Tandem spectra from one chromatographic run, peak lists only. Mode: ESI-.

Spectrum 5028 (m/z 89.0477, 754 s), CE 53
# m/z | интенсивность
71.014 | 100.0
72.993 | 21.6
87.009 | 73.6

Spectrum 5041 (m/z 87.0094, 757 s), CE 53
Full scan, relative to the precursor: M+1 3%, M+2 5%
# m/z | интенсивность
51.843 | 12.2
68.592 | 14.4
69.124 | 14.5
69.483 | 14.3
81.776 | 13.4
82.404 | 13.1
87.010 | 100.0

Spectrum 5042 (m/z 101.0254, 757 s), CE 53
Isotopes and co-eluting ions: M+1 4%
# m/z | интенсивность
59.014 | 70.1
73.030 | 100.0
91.974 | 28.1
101.026 | 95.5

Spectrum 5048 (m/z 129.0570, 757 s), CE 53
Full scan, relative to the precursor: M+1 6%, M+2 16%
# m/z | интенсивность
54.466 | 57.4
65.170 | 68.8
67.274 | 57.8
80.723 | 63.0
85.067 | 100.0
103.506 | 65.7
106.433 | 60.8

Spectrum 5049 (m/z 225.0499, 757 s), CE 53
# m/z | интенсивность
72.009 | 70.6
75.055 | 39.9
181.061 | 82.6
225.050 | 100.0

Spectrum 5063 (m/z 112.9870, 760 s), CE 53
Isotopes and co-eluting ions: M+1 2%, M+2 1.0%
# m/z | интенсивность
64.039 | 23.1
68.996 | 100.0
69.032 | 23.1
85.030 | 57.4
105.981 | 22.9

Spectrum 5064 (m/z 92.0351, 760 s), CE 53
# m/z | интенсивность
57.329 | 10.2
92.035 | 100.0

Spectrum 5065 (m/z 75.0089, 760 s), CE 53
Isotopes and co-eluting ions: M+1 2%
# m/z | интенсивность
62.439 | 7.6
75.009 | 100.0

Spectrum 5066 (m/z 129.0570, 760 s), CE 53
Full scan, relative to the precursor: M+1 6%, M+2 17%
# m/z | интенсивность
65.131 | 32.3
66.040 | 29.5
84.944 | 100.0
89.445 | 33.9
90.107 | 36.0

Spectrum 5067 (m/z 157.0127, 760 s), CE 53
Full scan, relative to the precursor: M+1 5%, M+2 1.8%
# m/z | интенсивность
76.212 | 9.4
89.025 | 100.0
90.785 | 11.5
96.706 | 11.9
119.250 | 10.9

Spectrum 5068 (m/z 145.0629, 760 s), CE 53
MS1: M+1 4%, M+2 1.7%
# m/z | интенсивность
67.974 | 58.2
69.896 | 46.9
69.925 | 50.6
96.960 | 53.0
127.053 | 64.1
145.063 | 100.0

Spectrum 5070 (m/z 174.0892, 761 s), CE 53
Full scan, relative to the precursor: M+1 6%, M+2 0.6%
# m/z | интенсивность
69.867 | 6.6
85.308 | 6.9
93.375 | 7.3
97.508 | 8.3
99.692 | 8.5
131.084 | 27.7
132.088 | 100.0
153.828 | 8.5

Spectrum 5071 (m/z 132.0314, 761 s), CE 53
# m/z | интенсивность
79.047 | 31.8
80.087 | 34.1
88.041 | 100.0
115.946 | 36.1
132.031 | 47.7

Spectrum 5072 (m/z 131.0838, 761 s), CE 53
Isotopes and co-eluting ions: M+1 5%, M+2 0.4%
# m/z | интенсивность
51.970 | 23.1
54.260 | 25.4
68.570 | 26.3
69.331 | 27.3
72.288 | 27.1
84.911 | 29.7
88.041 | 100.0
92.377 | 28.5
111.694 | 40.6

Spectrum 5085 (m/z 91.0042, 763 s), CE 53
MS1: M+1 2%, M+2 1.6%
# m/z | интенсивность
54.896 | 100.0
56.704 | 83.8
58.787 | 99.7
60.164 | 84.8
69.042 | 94.6

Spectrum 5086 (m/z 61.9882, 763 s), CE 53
# m/z | интенсивность
61.988 | 100.0

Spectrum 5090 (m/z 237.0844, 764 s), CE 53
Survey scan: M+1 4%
# m/z | интенсивность
60.005 | 42.7
61.988 | 100.0
126.092 | 40.5
157.828 | 44.4

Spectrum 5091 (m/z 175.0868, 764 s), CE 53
# m/z | интенсивность
131.084 | 26.1
132.088 | 100.0

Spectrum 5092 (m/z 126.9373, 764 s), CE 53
# m/z | интенсивность
52.209 | 66.8
59.689 | 58.0
61.240 | 57.0
65.747 | 68.6
82.947 | 100.0
85.839 | 68.7
91.157 | 68.1

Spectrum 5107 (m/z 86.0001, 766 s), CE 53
# m/z | интенсивность
61.421 | 37.0
64.602 | 42.6
66.891 | 39.8
75.579 | 40.5
86.000 | 100.0

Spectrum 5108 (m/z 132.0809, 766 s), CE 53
# m/z | интенсивность
76.058 | 33.0
88.041 | 100.0

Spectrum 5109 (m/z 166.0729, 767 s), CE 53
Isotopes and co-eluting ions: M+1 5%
# m/z | интенсивность
71.073 | 86.5
82.028 | 90.8
82.095 | 88.3
100.031 | 96.1
117.111 | 80.8
159.871 | 100.0

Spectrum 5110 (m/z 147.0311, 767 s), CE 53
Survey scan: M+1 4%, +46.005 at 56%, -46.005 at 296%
# m/z | интенсивность
53.053 | 25.4
85.030 | 40.3
87.010 | 100.0
116.003 | 33.6
119.080 | 33.5
147.031 | 50.3

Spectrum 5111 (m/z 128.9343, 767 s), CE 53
# m/z | интенсивность
63.972 | 34.4
84.944 | 76.7
91.972 | 59.5
91.977 | 100.0

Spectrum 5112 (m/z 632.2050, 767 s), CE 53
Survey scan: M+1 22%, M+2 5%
# m/z | интенсивность
259.883 | 48.0
424.672 | 55.9
462.335 | 54.1
632.204 | 100.0

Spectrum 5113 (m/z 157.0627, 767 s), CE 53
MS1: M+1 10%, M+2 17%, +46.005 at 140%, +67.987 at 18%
# m/z | интенсивность
65.565 | 28.4
65.720 | 31.9
89.025 | 100.0
99.310 | 27.3
134.695 | 28.2
140.061 | 29.6
142.728 | 27.0

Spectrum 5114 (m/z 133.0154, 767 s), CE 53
# m/z | интенсивность
71.014 | 67.4
91.975 | 33.9
115.005 | 100.0

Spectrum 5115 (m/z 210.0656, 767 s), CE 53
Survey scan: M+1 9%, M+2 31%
# m/z | интенсивность
50.333 | 74.1
57.719 | 78.8
71.034 | 85.4
85.135 | 100.0
104.956 | 92.0
153.310 | 85.3
198.965 | 91.3

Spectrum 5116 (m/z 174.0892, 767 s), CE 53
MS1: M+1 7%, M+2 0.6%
# m/z | интенсивность
57.644 | 27.1
83.654 | 27.7
117.519 | 35.3
131.084 | 52.2
133.088 | 100.0

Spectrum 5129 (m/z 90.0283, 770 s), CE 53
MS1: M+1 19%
# m/z | интенсивность
72.018 | 3.6
72.102 | 3.3
90.029 | 100.0

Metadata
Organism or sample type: Rattus norvegicus
Mass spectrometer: Thermo Q Exactive Orbitrap
This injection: health: chronic social isolation (depression model); dose: 15 mg/kg/day; treatment: fluoxetine; time: 3 weeks treatment; material: serum; group: Chronic social isolation
Dataset: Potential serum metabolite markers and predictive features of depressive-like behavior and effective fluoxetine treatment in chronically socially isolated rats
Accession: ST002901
